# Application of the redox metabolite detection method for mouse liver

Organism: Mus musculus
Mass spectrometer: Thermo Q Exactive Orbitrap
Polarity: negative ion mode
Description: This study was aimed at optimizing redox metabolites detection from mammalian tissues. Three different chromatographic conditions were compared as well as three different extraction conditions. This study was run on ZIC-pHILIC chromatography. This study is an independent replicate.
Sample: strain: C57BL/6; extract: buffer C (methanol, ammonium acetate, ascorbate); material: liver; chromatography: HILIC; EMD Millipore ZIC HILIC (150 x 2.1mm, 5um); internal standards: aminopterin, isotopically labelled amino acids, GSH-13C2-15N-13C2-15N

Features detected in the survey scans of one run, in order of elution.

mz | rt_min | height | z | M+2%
173.093 | 4.79 | 2.8e4 | - | -
194.940 | 4.79 | 2.3e4 | - | -
425.123 | 4.81 | 5.9e4 | - | -
159.103 | 4.81 | 2.4e4 | - | -
417.097 | 4.81 | 2.2e4 | - | -
244.066 | 4.84 | 8.9e4 | - | -
173.082 | 4.84 | 3.2e4 | - | -
443.075 | 4.84 | 2.2e4 | - | -
236.105 | 4.86 | 2.3e4 | - | -
101.061 | 4.86 | 2.0e5 | - | -
93.035 | 4.86 | 1.7e5 | - | -
327.045 | 4.86 | 3.8e4 | - | -
537.247 | 4.86 | 3.3e4 | - | -
111.016 | 4.86 | 3.2e4 | - | -
105.044 | 4.86 | 3.1e4 | - | -
430.124 | 4.86 | 2.6e4 | - | -
197.082 | 4.86 | 2.5e4 | - | -
200.057 | 4.86 | 2.5e4 | - | -
164.063 | 4.86 | 2.3e4 | - | -
165.997 | 4.86 | 2.2e4 | - | -
281.036 | 4.88 | 6.8e4 | - | -
583.270 | 4.88 | 2.6e4 | - | -
147.045 | 4.89 | 1.6e5 | - | -
411.124 | 4.89 | 5.4e4 | - | -
555.239 | 4.89 | 4.4e4 | 1 | -
93.019 | 4.89 | 3.7e4 | - | -
411.110 | 4.89 | 3.6e4 | - | -
386.983 | 4.89 | 3.5e4 | - | -
315.023 | 4.89 | 2.7e4 | - | -
309.034 | 4.89 | 2.4e4 | - | -
490.411 | 4.89 | 2.4e4 | - | -
531.096 | 4.91 | 3.4e4 | - | -
279.039 | 4.91 | 2.0e5 | 1 | -
321.011 | 4.91 | 5.9e4 | - | -
103.999 | 4.91 | 5.6e4 | - | -
569.255 | 4.91 | 4.5e4 | 1 | -
115.004 | 4.91 | 4.0e4 | - | -
112.017 | 4.91 | 3.8e4 | - | -
495.118 | 4.91 | 3.2e4 | - | -
140.035 | 4.91 | 2.8e4 | - | -
328.040 | 4.91 | 2.7e4 | - | -
371.009 | 4.93 | 6.2e4 | - | -
174.099 | 4.94 | 2.0e5 | - | -
281.018 | 4.94 | 9.3e4 | - | -
509.218 | 4.94 | 5.4e4 | - | -
435.090 | 4.94 | 4.6e4 | - | -
111.016 | 4.94 | 3.4e4 | - | -
327.180 | 4.94 | 3.3e4 | - | -
211.134 | 4.94 | 3.2e4 | - | -
156.103 | 4.94 | 3.0e4 | - | -
179.056 | 4.94 | 2.8e4 | - | -
111.024 | 4.94 | 2.5e4 | - | -
425.014 | 4.96 | 3.6e4 | - | -
104.043 | 4.96 | 1.4e5 | - | -
509.114 | 4.96 | 5.4e4 | - | -
192.023 | 4.96 | 4.3e4 | - | -
220.147 | 4.96 | 4.1e4 | - | -
175.013 | 4.96 | 3.5e4 | - | -
152.035 | 4.96 | 3.5e4 | - | -
109.041 | 4.96 | 3.2e4 | - | -
199.134 | 4.96 | 2.8e4 | - | -
170.082 | 4.96 | 2.2e4 | - | -
241.048 | 4.99 | 4.9e4 | - | -
494.108 | 4.99 | 3.4e4 | - | -
324.094 | 4.99 | 3.2e4 | - | -
100.040 | 4.99 | 2.8e4 | - | -
171.052 | 4.99 | 2.6e4 | - | -
381.232 | 4.99 | 2.3e4 | - | -
328.046 | 5.01 | 2.7e4 | - | -
201.058 | 5.01 | 1.4e5 | - | -
154.051 | 5.01 | 8.5e4 | - | -
341.080 | 5.01 | 6.6e4 | - | -
89.047 | 5.01 | 3.8e4 | - | -
267.388 | 5.01 | 3.4e4 | - | -
221.118 | 5.01 | 2.8e4 | - | -
365.047 | 5.01 | 2.3e4 | - | -
107.036 | 5.01 | 2.2e4 | - | -
199.038 | 5.04 | 7.1e4 | - | -
112.015 | 5.04 | 4.3e4 | - | -
200.061 | 5.04 | 4.2e4 | - | -
333.094 | 5.04 | 3.8e4 | - | -
93.019 | 5.04 | 2.8e4 | - | -
303.233 | 5.04 | 2.2e4 | - | -
254.698 | 5.06 | 2.0e5 | - | -
232.925 | 5.06 | 3.2e4 | - | -
232.029 | 5.06 | 2.9e4 | - | -
294.135 | 5.06 | 2.7e4 | - | -
401.083 | 5.06 | 2.6e4 | - | -
253.130 | 5.06 | 2.4e4 | - | -
236.078 | 5.06 | 2.3e4 | - | -
97.029 | 5.06 | 2.2e4 | - | -
89.034 | 5.09 | 6.5e4 | - | -
379.101 | 5.09 | 3.6e4 | - | -
89.031 | 5.09 | 3.6e4 | - | -
245.078 | 5.09 | 3.5e4 | - | -
80.012 | 5.09 | 2.7e4 | - | -
342.568 | 5.11 | 1.7e5 | - | -
96.977 | 5.11 | 1.2e5 | - | -
169.098 | 5.11 | 5.5e4 | - | -
89.014 | 5.11 | 5.5e4 | - | -
432.089 | 5.11 | 3.3e4 | - | -
179.056 | 5.11 | 2.9e4 | - | -
123.056 | 5.11 | 2.8e4 | - | -
299.044 | 5.11 | 2.4e4 | - | -
86.025 | 5.11 | 2.4e4 | - | -
320.092 | 5.14 | 5.0e4 | - | -
182.010 | 5.14 | 3.5e4 | - | -
200.020 | 5.14 | 3.0e4 | - | -
201.113 | 5.14 | 2.6e4 | - | -
423.065 | 5.14 | 2.3e4 | - | -
252.035 | 5.14 | 2.2e4 | - | -
344.036 | 5.16 | 5.5e4 | - | -
112.040 | 5.16 | 3.9e4 | - | -
156.943 | 5.16 | 3.7e4 | - | -
183.103 | 5.16 | 3.6e4 | - | -
111.045 | 5.16 | 3.3e4 | - | -
169.992 | 5.16 | 3.1e4 | - | -
293.143 | 5.16 | 2.3e4 | - | -
276.932 | 5.16 | 2.2e4 | - | -
245.030 | 5.18 | 4.0e4 | - | -
71.014 | 5.19 | 1.6e5 | - | -
255.032 | 5.19 | 4.8e4 | - | -
207.012 | 5.19 | 3.2e4 | - | -
459.600 | 5.19 | 2.6e4 | - | -
184.968 | 5.19 | 2.3e4 | - | -
298.990 | 5.21 | 5.3e4 | - | -
189.058 | 5.22 | 1.7e5 | - | -
203.104 | 5.22 | 4.5e4 | - | -
283.256 | 5.22 | 3.8e4 | - | -
114.024 | 5.22 | 3.5e4 | - | -
302.970 | 5.22 | 3.4e4 | - | -
294.904 | 5.22 | 2.8e4 | - | -
187.049 | 5.24 | 1.9e5 | - | -
89.021 | 5.24 | 1.8e5 | - | -
160.062 | 5.24 | 1.3e5 | - | -
431.587 | 5.24 | 8.1e4 | - | -
74.991 | 5.24 | 8.1e4 | - | -
188.061 | 5.24 | 5.6e4 | - | -
353.201 | 5.24 | 4.8e4 | - | -
114.020 | 5.24 | 4.4e4 | - | -
232.925 | 5.24 | 4.1e4 | - | -
146.046 | 5.24 | 4.0e4 | - | -
277.145 | 5.24 | 4.0e4 | - | -
222.012 | 5.24 | 3.8e4 | - | -
130.051 | 5.24 | 3.0e4 | - | -
514.284 | 5.24 | 2.8e4 | - | -
144.975 | 5.24 | 2.8e4 | - | -
318.944 | 5.24 | 2.8e4 | - | -
360.072 | 5.24 | 2.7e4 | - | -
207.139 | 5.24 | 2.6e4 | - | -
220.009 | 5.27 | 1.4e5 | - | -
228.932 | 5.27 | 9.2e4 | - | -
293.052 | 5.27 | 7.9e4 | - | -
236.998 | 5.27 | 6.3e4 | - | -
278.952 | 5.27 | 4.1e4 | - | -
138.942 | 5.27 | 4.0e4 | - | -
213.143 | 5.27 | 3.3e4 | - | -
122.033 | 5.27 | 3.3e4 | - | -
241.991 | 5.27 | 3.2e4 | - | -
262.977 | 5.29 | 6.1e4 | - | -
343.069 | 5.29 | 5.5e4 | 2 | -
196.011 | 5.29 | 3.7e4 | - | -
337.016 | 5.29 | 3.1e4 | - | -
150.002 | 5.29 | 3.0e4 | - | -
125.061 | 5.29 | 2.8e4 | - | -
153.092 | 5.29 | 2.8e4 | - | -
191.108 | 5.29 | 2.6e4 | - | -
197.006 | 5.32 | 1.6e5 | - | -
212.980 | 5.32 | 3.9e4 | - | -
298.914 | 5.32 | 3.7e4 | - | -
263.041 | 5.32 | 3.3e4 | - | -
320.896 | 5.32 | 3.0e4 | - | -
288.041 | 5.32 | 2.7e4 | - | -
222.915 | 5.32 | 2.2e4 | - | -
431.031 | 5.32 | 2.2e4 | - | -
115.021 | 5.34 | 1.6e5 | - | -
298.990 | 5.34 | 9.3e4 | - | -
245.047 | 5.34 | 8.4e4 | - | -
172.987 | 5.34 | 5.5e4 | - | -
127.040 | 5.34 | 4.3e4 | - | -
200.020 | 5.34 | 4.3e4 | - | -
315.034 | 5.34 | 4.1e4 | - | -
244.051 | 5.34 | 3.0e4 | - | -
199.134 | 5.34 | 2.8e4 | - | -
687.148 | 5.34 | 2.7e4 | - | -
307.062 | 5.34 | 2.4e4 | - | -
306.077 | 5.34 | 2.2e4 | - | -
297.280 | 5.34 | 2.2e4 | - | -
92.022 | 5.37 | 6.6e4 | - | -
258.921 | 5.37 | 5.4e4 | - | -
222.012 | 5.37 | 4.3e4 | - | -
309.280 | 5.37 | 4.0e4 | - | -
241.145 | 5.37 | 3.9e4 | - | -
131.071 | 5.37 | 3.0e4 | - | -
96.985 | 5.37 | 3.0e4 | - | -
179.056 | 5.37 | 2.7e4 | - | -
197.987 | 5.37 | 2.5e4 | - | -
298.047 | 5.37 | 2.3e4 | - | -
251.042 | 5.37 | 2.2e4 | - | -
89.015 | 5.39 | 9.2e4 | - | -
89.033 | 5.39 | 9.1e4 | - | -
89.019 | 5.39 | 7.6e4 | - | -
89.035 | 5.39 | 6.5e4 | - | -
185.082 | 5.39 | 5.1e4 | - | -
270.975 | 5.39 | 4.8e4 | - | -
107.050 | 5.39 | 2.8e4 | - | -
293.033 | 5.39 | 2.3e4 | - | -
227.129 | 5.39 | 2.3e4 | - | -
244.906 | 5.42 | 4.0e4 | - | -
310.878 | 5.42 | 3.1e4 | - | -
313.165 | 5.42 | 2.5e4 | - | -
305.249 | 5.42 | 2.2e4 | - | -
204.913 | 5.44 | 9.8e4 | - | -
122.968 | 5.44 | 9.7e4 | - | -
99.009 | 5.44 | 9.1e4 | - | -
162.960 | 5.44 | 7.7e4 | - | -
184.968 | 5.44 | 2.6e4 | - | -
192.998 | 5.47 | 5.0e4 | - | -
288.986 | 5.47 | 5.0e4 | - | -
149.995 | 5.47 | 4.3e4 | - | -
244.985 | 5.47 | 4.2e4 | - | -
89.035 | 5.47 | 3.5e4 | - | -
96.985 | 5.47 | 2.8e4 | - | -
188.939 | 5.49 | 1.1e5 | - | -
194.046 | 5.49 | 5.5e4 | - | -
117.056 | 5.49 | 3.7e4 | - | -
223.009 | 5.49 | 3.5e4 | - | -
103.015 | 5.49 | 3.1e4 | - | -
238.128 | 5.49 | 3.0e4 | - | -
864.186 | 5.49 | 2.7e4 | - | -
213.143 | 5.49 | 2.6e4 | - | -
72.993 | 5.49 | 2.5e4 | - | -
96.009 | 5.49 | 2.4e4 | - | -
215.065 | 5.52 | 5.3e4 | - | -
89.002 | 5.52 | 3.3e4 | - | -
221.182 | 5.52 | 3.3e4 | - | -
187.061 | 5.52 | 2.3e4 | - | -
159.030 | 5.52 | 2.2e4 | - | -
154.947 | 5.54 | 6.0e4 | - | -
156.943 | 5.54 | 3.3e4 | - | -
123.056 | 5.54 | 2.5e4 | - | -
315.023 | 5.54 | 2.5e4 | - | -
289.037 | 5.57 | 1.6e5 | - | -
341.080 | 5.57 | 6.7e4 | - | -
232.925 | 5.57 | 5.2e4 | - | -
130.092 | 5.57 | 4.6e4 | - | -
114.024 | 5.57 | 4.5e4 | - | -
288.053 | 5.57 | 4.4e4 | - | -
288.041 | 5.57 | 4.2e4 | - | -
194.949 | 5.57 | 3.2e4 | - | -
182.010 | 5.57 | 3.0e4 | - | -
514.284 | 5.57 | 2.7e4 | - | -
105.989 | 5.57 | 2.6e4 | - | -
165.906 | 5.57 | 2.6e4 | - | -
131.071 | 5.57 | 2.5e4 | - | -
149.097 | 5.57 | 2.4e4 | - | -
236.105 | 5.57 | 2.3e4 | - | -
276.932 | 5.59 | 2.3e4 | - | -
146.966 | 5.59 | 1.7e5 | - | -
137.105 | 5.59 | 1.5e5 | - | -
142.999 | 5.59 | 6.6e4 | - | -
122.033 | 5.59 | 3.4e4 | - | -
185.118 | 5.59 | 3.4e4 | - | -
131.084 | 5.59 | 3.4e4 | - | -
283.164 | 5.59 | 3.1e4 | - | -
89.030 | 5.59 | 2.8e4 | - | -
220.147 | 5.59 | 2.6e4 | - | -
93.001 | 5.59 | 2.5e4 | - | -
220.936 | 5.59 | 2.4e4 | - | -
211.134 | 5.59 | 2.2e4 | - | -
146.046 | 5.59 | 2.2e4 | - | -
152.002 | 5.62 | 6.8e4 | - | -
152.035 | 5.62 | 3.5e4 | - | -
132.092 | 5.62 | 3.3e4 | - | -
89.047 | 5.62 | 3.2e4 | - | -
199.134 | 5.62 | 3.1e4 | - | -
207.139 | 5.62 | 2.8e4 | - | -
207.012 | 5.62 | 2.5e4 | - | -
221.155 | 5.62 | 2.2e4 | - | -
234.158 | 5.64 | 2.8e4 | - | -
253.093 | 5.64 | 1.4e5 | - | -
155.002 | 5.64 | 6.2e4 | - | -
130.082 | 5.64 | 4.4e4 | - | -
204.971 | 5.64 | 3.6e4 | - | -
142.999 | 5.67 | 1.2e5 | - | -
182.989 | 5.67 | 4.4e4 | - | -
223.134 | 5.67 | 3.0e4 | - | -
193.009 | 5.69 | 3.9e4 | - | -
183.103 | 5.69 | 2.7e4 | - | -
130.993 | 5.69 | 2.5e4 | - | -
686.146 | 5.72 | 9.4e4 | - | -
109.041 | 5.72 | 2.9e4 | - | -
459.600 | 5.74 | 2.4e4 | 2 | -
191.108 | 5.74 | 2.8e4 | - | -
155.002 | 5.77 | 7.8e4 | - | -
395.020 | 5.77 | 3.6e4 | - | -
144.976 | 5.77 | 3.4e4 | - | -
221.182 | 5.77 | 2.6e4 | - | -
329.048 | 5.79 | 9.1e4 | 1 | -
132.982 | 5.79 | 2.9e4 | - | -
94.030 | 5.79 | 2.3e4 | - | -
394.966 | 5.84 | 7.7e4 | 1 | -
579.119 | 5.84 | 2.5e4 | - | -
253.032 | 5.84 | 3.0e4 | - | -
371.059 | 5.84 | 2.7e4 | - | -
154.062 | 5.84 | 2.6e4 | - | -
116.072 | 5.87 | 1.7e5 | - | -
177.041 | 5.87 | 8.8e4 | - | -
163.025 | 5.87 | 7.8e4 | - | -
425.081 | 5.87 | 3.9e4 | 2 | -
154.015 | 5.87 | 2.8e4 | - | -
211.134 | 5.87 | 2.4e4 | - | -
170.082 | 5.87 | 2.2e4 | - | -
233.030 | 5.89 | 2.1e5 | - | -
116.035 | 5.89 | 8.6e4 | - | -
355.052 | 5.89 | 5.6e4 | - | -
850.171 | 5.89 | 4.4e4 | - | -
352.051 | 5.89 | 4.0e4 | - | -
258.135 | 5.91 | 2.5e4 | - | -
230.115 | 5.91 | 2.5e4 | - | -
205.065 | 5.92 | 1.3e5 | - | -
424.579 | 5.92 | 1.2e5 | - | -
119.035 | 5.92 | 1.2e5 | - | -
351.056 | 5.92 | 6.1e4 | - | -
149.046 | 5.92 | 5.7e4 | - | -
290.059 | 5.92 | 4.2e4 | - | -
349.077 | 5.92 | 3.9e4 | - | -
176.093 | 5.92 | 3.4e4 | - | -
388.100 | 5.92 | 3.2e4 | - | -
281.114 | 5.92 | 3.1e4 | - | -
330.069 | 5.92 | 3.0e4 | - | -
307.105 | 5.92 | 2.4e4 | - | -
535.154 | 5.94 | 1.4e5 | 1 | -
557.138 | 5.94 | 1.0e5 | 1 | -
155.010 | 5.94 | 8.8e4 | - | -
147.066 | 5.94 | 6.1e4 | - | -
150.017 | 5.94 | 5.1e4 | - | -
418.099 | 5.94 | 5.0e4 | - | -
470.190 | 5.94 | 4.6e4 | - | -
396.116 | 5.94 | 4.5e4 | - | -
358.093 | 5.94 | 4.1e4 | - | -
231.099 | 5.94 | 3.8e4 | - | -
182.536 | 5.94 | 3.7e4 | - | -
492.171 | 5.94 | 3.4e4 | - | -
204.539 | 5.94 | 2.6e4 | - | -
441.090 | 5.96 | 7.5e4 | - | -
268.070 | 5.97 | 9.3e4 | - | -
139.051 | 5.97 | 4.8e4 | - | -
305.030 | 5.97 | 4.3e4 | - | -
136.028 | 5.97 | 3.7e4 | - | -
126.905 | 5.97 | 3.6e4 | - | -
319.079 | 5.97 | 3.4e4 | - | -
485.204 | 5.97 | 2.9e4 | - | -
130.082 | 5.97 | 2.9e4 | - | -
125.097 | 5.97 | 2.7e4 | - | -
397.093 | 5.97 | 2.6e4 | - | -
89.022 | 5.97 | 2.5e4 | - | -
132.092 | 5.97 | 2.4e4 | - | -
176.056 | 5.97 | 2.2e4 | - | -
173.082 | 5.99 | 4.0e4 | - | -
267.085 | 5.99 | 3.4e4 | - | -
467.086 | 5.99 | 2.9e4 | - | -
153.092 | 5.99 | 2.9e4 | - | -
100.004 | 5.99 | 2.4e4 | - | -
262.716 | 5.99 | 2.3e4 | - | -
674.219 | 5.99 | 2.3e4 | - | -
188.093 | 5.99 | 2.2e4 | - | -
463.072 | 6.01 | 7.3e4 | - | -
384.153 | 6.01 | 4.8e4 | - | -
178.041 | 6.01 | 4.7e4 | - | -
217.119 | 6.01 | 3.0e4 | - | -
123.056 | 6.01 | 2.6e4 | - | -
86.025 | 6.01 | 2.2e4 | - | -
133.066 | 6.01 | 2.2e4 | - | -
406.135 | 6.03 | 1.0e5 | - | -
283.068 | 6.04 | 8.7e4 | - | -
201.113 | 6.04 | 7.4e4 | - | -
125.061 | 6.04 | 2.6e4 | - | -
366.040 | 6.04 | 2.5e4 | - | -
496.122 | 6.04 | 2.2e4 | - | -
287.005 | 6.06 | 3.7e4 | - | -
208.986 | 6.06 | 3.5e4 | - | -
203.020 | 6.06 | 3.5e4 | - | -
275.041 | 6.06 | 3.2e4 | - | -
93.019 | 6.06 | 2.8e4 | - | -
130.092 | 6.06 | 2.8e4 | - | -
166.023 | 6.06 | 2.5e4 | - | -
123.009 | 6.06 | 2.5e4 | - | -
152.535 | 6.06 | 2.4e4 | - | -
244.094 | 6.08 | 4.5e4 | - | -
411.141 | 6.08 | 2.5e4 | - | -
175.025 | 6.09 | 1.6e5 | - | -
102.020 | 6.09 | 1.5e5 | - | -
364.053 | 6.09 | 1.3e5 | - | -
348.087 | 6.09 | 4.2e4 | - | -
124.988 | 6.09 | 4.1e4 | - | -
340.071 | 6.09 | 4.0e4 | - | -
127.004 | 6.09 | 3.8e4 | - | -
467.193 | 6.09 | 3.1e4 | - | -
191.039 | 6.09 | 3.0e4 | - | -
